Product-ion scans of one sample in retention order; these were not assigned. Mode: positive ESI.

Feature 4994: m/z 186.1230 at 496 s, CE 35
peakList <- data.frame(mz = c(57.0696, 59.9401, 70.0647, 141.1015, 169.0964),
  intensity = c(4, 4, 100, 12, 6))

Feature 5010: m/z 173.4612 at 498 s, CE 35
peakList <- data.frame(mz = c(57.1272, 58.5010, 105.9890, 151.3315, 166.3019, 173.4585),
  intensity = c(7, 7, 8, 8, 8, 100))

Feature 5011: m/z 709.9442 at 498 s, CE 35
peakList <- data.frame(mz = c(89.0598, 120.9561, 133.0860, 149.9763, 245.9892, 280.9974, 306.1043, 325.7350, 380.7655, 664.4547),
  intensity = c(100, 28, 60, 24, 26, 27, 21, 26, 23, 38))

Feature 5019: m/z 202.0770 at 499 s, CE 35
peakList <- data.frame(mz = c(58.0647, 144.1010, 202.0766),
  intensity = c(4, 100, 74))

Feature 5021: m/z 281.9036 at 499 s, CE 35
peakList <- data.frame(mz = c(90.9762, 104.8818, 148.9933, 152.1217),
  intensity = c(100, 38, 39, 45))

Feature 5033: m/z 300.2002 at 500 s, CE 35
peakList <- data.frame(mz = c(72.0805, 100.0753, 168.1693, 290.9666),
  intensity = c(100, 100, 96, 97))

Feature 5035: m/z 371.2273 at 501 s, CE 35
peakList <- data.frame(mz = c(103.9273, 129.1015, 133.0853, 138.0818, 196.8062, 205.7609, 206.1608, 225.7411),
  intensity = c(83, 97, 93, 100, 74, 78, 84, 90))

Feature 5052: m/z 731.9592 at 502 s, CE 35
peakList <- data.frame(mz = c(89.0599, 133.0861, 137.1093, 177.1121, 177.8120, 183.8555, 250.9750, 250.9918, 321.1793, 375.2981, 400.1143, 438.8704, 514.3824, 681.6412, 704.4824),
  intensity = c(100, 28, 28, 41, 29, 32, 33, 34, 33, 29, 33, 37, 27, 30, 36))

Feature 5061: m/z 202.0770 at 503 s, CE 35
peakList <- data.frame(mz = c(144.1012, 202.0768),
  intensity = c(100, 15))

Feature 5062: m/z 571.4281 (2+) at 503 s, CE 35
peakList <- data.frame(mz = c(112.4026, 120.1503, 128.0274, 128.5136, 130.7851, 133.0855, 137.6708, 141.0163, 143.3674, 147.5495, 155.1331, 158.4456, 173.4580, 173.4671, 177.1115, 199.7052, 207.0645, 235.5961, 395.4232, 398.2451, 408.7389, 457.9781, 468.0328, 472.4557, 474.0403, 715.7396, 760.4308),
  intensity = c(7, 9, 9, 7, 8, 25, 8, 9, 8, 9, 10, 10, 100, 16, 18, 10, 11, 11, 11, 12, 11, 12, 11, 11, 12, 12, 12))

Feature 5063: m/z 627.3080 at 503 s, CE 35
peakList <- data.frame(mz = c(133.0852, 133.8845, 175.8459, 213.1927, 244.2439, 282.1441, 284.9061, 284.9263, 339.1656),
  intensity = c(26, 25, 26, 27, 26, 50, 29, 24, 100))

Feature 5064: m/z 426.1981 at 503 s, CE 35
peakList <- data.frame(mz = c(70.0648, 70.9195, 75.9487, 109.0731, 394.1317),
  intensity = c(100, 27, 28, 29, 28))

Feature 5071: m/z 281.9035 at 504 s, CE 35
peakList <- data.frame(mz = c(58.1147, 60.2031, 65.7593, 66.3304, 70.8468, 72.5584, 80.7207, 90.9761, 136.5325, 147.3350, 147.3438, 147.3535, 147.3641, 147.3736, 173.4589, 226.6624),
  intensity = c(39, 45, 41, 42, 52, 44, 39, 76, 41, 61, 56, 100, 74, 69, 82, 40))

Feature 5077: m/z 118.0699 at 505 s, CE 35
peakList <- data.frame(mz = c(58.0648, 59.0726),
  intensity = c(100, 63))

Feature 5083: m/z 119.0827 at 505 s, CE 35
peakList <- data.frame(mz = c(58.0648, 59.0681, 59.0726, 60.0759),
  intensity = c(70, 100, 36, 54))

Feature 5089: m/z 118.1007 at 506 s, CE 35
peakList <- data.frame(mz = c(58.0648, 59.0726),
  intensity = c(100, 73))

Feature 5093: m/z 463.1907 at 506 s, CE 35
peakList <- data.frame(mz = c(125.1420, 140.0672, 256.2790, 328.6954, 411.2976, 463.1901),
  intensity = c(4, 6, 5, 4, 4, 100))

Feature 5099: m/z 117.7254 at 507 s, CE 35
peakList <- data.frame(mz = c(58.0648, 59.0726),
  intensity = c(100, 58))

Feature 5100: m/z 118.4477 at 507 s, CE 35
peakList <- data.frame(mz = c(58.0648, 59.0726),
  intensity = c(100, 69))

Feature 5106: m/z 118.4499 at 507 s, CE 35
peakList <- data.frame(mz = c(58.0647, 59.0725),
  intensity = c(100, 68))

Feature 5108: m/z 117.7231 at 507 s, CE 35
peakList <- data.frame(mz = c(58.0648, 59.0726),
  intensity = c(100, 54))

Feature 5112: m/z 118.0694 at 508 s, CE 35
peakList <- data.frame(mz = c(58.0648, 59.0726),
  intensity = c(100, 61))

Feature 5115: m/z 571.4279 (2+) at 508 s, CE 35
peakList <- data.frame(mz = c(108.4608, 119.4110, 120.9123, 133.0851, 137.5175, 147.3395, 147.3493, 147.3601, 147.3689, 147.3787, 157.9997, 173.4570, 173.4644, 176.8111, 177.1112, 189.7774, 229.6485, 245.3998, 287.1768, 457.5420, 879.6852),
  intensity = c(30, 30, 35, 100, 38, 58, 61, 90, 69, 39, 42, 61, 72, 40, 57, 46, 44, 42, 55, 51, 57))

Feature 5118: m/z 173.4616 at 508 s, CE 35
peakList <- data.frame(mz = c(53.5277, 71.8874, 82.5431, 91.3519, 99.2748, 123.2119, 173.4578),
  intensity = c(59, 58, 42, 48, 59, 57, 100))

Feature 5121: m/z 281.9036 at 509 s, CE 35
peakList <- data.frame(mz = c(90.9761, 114.8912, 115.1352, 246.0144),
  intensity = c(100, 51, 39, 41))

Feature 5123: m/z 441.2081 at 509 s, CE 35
peakList <- data.frame(mz = c(69.0382, 69.0402, 70.0646, 90.9158, 114.9234, 243.1444, 291.0793, 296.1227, 367.1603, 388.2585),
  intensity = c(11, 11, 100, 9, 10, 15, 10, 59, 43, 11))

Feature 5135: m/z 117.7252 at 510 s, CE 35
peakList <- data.frame(mz = c(58.0648, 59.0726),
  intensity = c(100, 43))

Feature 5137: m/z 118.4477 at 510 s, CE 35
peakList <- data.frame(mz = c(58.0648, 59.0726),
  intensity = c(100, 46))

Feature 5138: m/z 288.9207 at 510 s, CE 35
peakList <- data.frame(mz = c(57.0695, 61.0845, 90.9761, 146.8502, 171.1368, 204.0852, 268.8556),
  intensity = c(100, 29, 96, 32, 89, 28, 31))

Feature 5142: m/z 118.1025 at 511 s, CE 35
peakList <- data.frame(mz = c(58.0648, 59.0726),
  intensity = c(100, 65))

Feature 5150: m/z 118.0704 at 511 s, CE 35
peakList <- data.frame(mz = c(58.0648, 59.0726),
  intensity = c(100, 70))

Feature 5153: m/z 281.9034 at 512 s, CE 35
peakList <- data.frame(mz = c(63.5453, 90.9762, 112.1896, 122.4078, 173.4627, 178.9097, 227.9962),
  intensity = c(23, 46, 29, 29, 100, 27, 30))

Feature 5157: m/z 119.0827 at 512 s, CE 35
peakList <- data.frame(mz = c(58.0647, 59.0681, 59.0726, 60.0696, 60.0759),
  intensity = c(78, 100, 51, 8, 66))

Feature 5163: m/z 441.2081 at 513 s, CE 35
peakList <- data.frame(mz = c(98.9655, 154.8214, 236.0672, 331.7831),
  intensity = c(89, 85, 100, 100))

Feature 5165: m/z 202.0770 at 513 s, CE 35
peakList <- data.frame(mz = c(101.8655, 119.9134, 137.9945, 144.1012, 150.0145, 164.2039, 175.9196, 202.0768),
  intensity = c(4, 3, 4, 16, 4, 3, 3, 100))

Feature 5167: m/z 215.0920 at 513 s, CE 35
peakList <- data.frame(mz = c(74.0961, 116.0699, 125.0561, 126.9224, 196.9645, 215.0917),
  intensity = c(8, 7, 7, 8, 6, 100))

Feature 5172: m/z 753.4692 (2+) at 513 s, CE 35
peakList <- data.frame(mz = c(133.0853, 134.6369, 141.0958, 161.3146, 162.8158, 166.0747, 169.1091, 173.4568, 173.4669, 185.2854, 196.0358, 230.3317, 274.1847, 363.2358, 420.3863, 470.0279, 539.8397, 683.8356, 716.7917, 1093.5378, 1424.7720),
  intensity = c(24, 9, 8, 9, 9, 9, 9, 100, 41, 11, 9, 11, 10, 11, 12, 11, 11, 12, 11, 13, 12))

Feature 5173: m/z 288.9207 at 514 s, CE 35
peakList <- data.frame(mz = c(57.0695, 77.9588, 90.9761, 110.9198, 171.1370),
  intensity = c(70, 28, 99, 30, 100))

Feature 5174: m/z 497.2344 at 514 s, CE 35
peakList <- data.frame(mz = c(70.0647, 92.9870, 94.1261, 108.1090, 132.1065, 232.8192, 254.1123, 278.3058, 296.9347, 497.2302),
  intensity = c(87, 41, 43, 44, 41, 38, 100, 40, 41, 47))

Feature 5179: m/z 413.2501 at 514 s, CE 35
peakList <- data.frame(mz = c(70.0647, 79.9846, 154.0847, 169.1329, 227.2480, 228.1341, 288.0417),
  intensity = c(100, 42, 45, 48, 43, 48, 49))

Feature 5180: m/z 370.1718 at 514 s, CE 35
peakList <- data.frame(mz = c(70.0646, 71.0851, 88.0139, 89.0594, 93.0697, 94.8618, 106.0847, 121.0641, 165.0904, 227.1268),
  intensity = c(77, 63, 40, 45, 38, 42, 43, 97, 82, 100))

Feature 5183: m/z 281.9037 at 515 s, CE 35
peakList <- data.frame(mz = c(90.9761, 105.0077, 158.0994, 268.9942),
  intensity = c(100, 55, 62, 72))

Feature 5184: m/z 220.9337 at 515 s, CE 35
peakList <- data.frame(mz = c(56.8238, 90.9762, 94.5442, 128.7321, 159.6201, 173.4614, 192.8253),
  intensity = c(15, 29, 15, 14, 14, 100, 16))

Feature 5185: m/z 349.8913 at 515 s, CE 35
peakList <- data.frame(mz = c(81.9426, 90.9762, 141.9525, 151.0962, 225.2383, 233.1708, 265.1196, 267.2944, 333.0925),
  intensity = c(26, 100, 23, 29, 24, 26, 26, 28, 28))

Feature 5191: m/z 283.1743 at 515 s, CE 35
peakList <- data.frame(mz = c(70.0647, 84.0805, 98.0593, 110.0089, 124.0541, 129.1016, 152.0559, 211.0105, 236.1380, 263.9413),
  intensity = c(48, 33, 65, 30, 31, 100, 32, 33, 28, 33))

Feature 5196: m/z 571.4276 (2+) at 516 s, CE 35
peakList <- data.frame(mz = c(133.0853, 135.0881, 148.3918, 152.3056, 173.4580, 181.3948, 187.2862, 190.1190, 414.4083, 428.4727, 487.5592, 507.1138, 668.1090, 752.0597, 823.5104),
  intensity = c(61, 22, 25, 25, 100, 33, 32, 29, 32, 40, 39, 36, 37, 37, 42))

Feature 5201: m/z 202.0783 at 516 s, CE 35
peakList <- data.frame(mz = c(56.9307, 84.0804, 102.0908, 129.1017, 132.8598, 144.1013, 202.0768),
  intensity = c(3, 9, 5, 6, 3, 7, 100))

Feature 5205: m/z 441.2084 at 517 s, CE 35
peakList <- data.frame(mz = c(70.0647, 78.8860, 105.8546, 154.9319, 174.0298, 197.9214, 285.1549, 361.9685, 366.9662, 381.4535),
  intensity = c(100, 18, 16, 20, 16, 19, 29, 17, 19, 17))

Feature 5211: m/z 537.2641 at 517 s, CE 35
peakList <- data.frame(mz = c(71.0069, 132.0576, 143.0089, 162.9595, 229.1220, 256.0801, 282.2767, 339.2018, 409.1696, 466.1923, 486.9991, 519.2552),
  intensity = c(31, 36, 34, 30, 38, 46, 47, 100, 46, 44, 38, 41))

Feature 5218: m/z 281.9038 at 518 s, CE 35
peakList <- data.frame(mz = c(78.5058, 80.0156, 90.9762, 100.5210, 102.8266, 124.5749, 125.6552, 140.4288, 159.5830, 173.4556, 173.4648, 227.7233),
  intensity = c(46, 50, 89, 49, 48, 45, 47, 47, 49, 100, 71, 48))

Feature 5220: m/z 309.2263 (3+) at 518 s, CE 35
peakList <- data.frame(mz = c(99.4755, 102.1586, 115.1109, 116.2223, 122.0911, 126.8315, 135.6243, 139.7938, 170.4313, 173.4599, 177.5842, 190.4542, 200.6416, 257.8755, 329.7554, 379.7232, 516.4735, 532.4760, 764.8103),
  intensity = c(18, 20, 24, 23, 21, 25, 29, 27, 30, 100, 29, 30, 35, 45, 37, 39, 36, 40, 38))

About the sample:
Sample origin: Homo sapiens
Acquired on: Obitrap ID-X Tribrid
Study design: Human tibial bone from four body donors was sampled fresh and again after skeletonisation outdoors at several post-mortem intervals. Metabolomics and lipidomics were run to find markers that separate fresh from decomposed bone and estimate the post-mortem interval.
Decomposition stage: Skeletonised
Material: tibial bone
Method: HILIC, positive ESI, metabolomics
Clinical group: deceased body donor
Time: 790 days post-mortem
Study: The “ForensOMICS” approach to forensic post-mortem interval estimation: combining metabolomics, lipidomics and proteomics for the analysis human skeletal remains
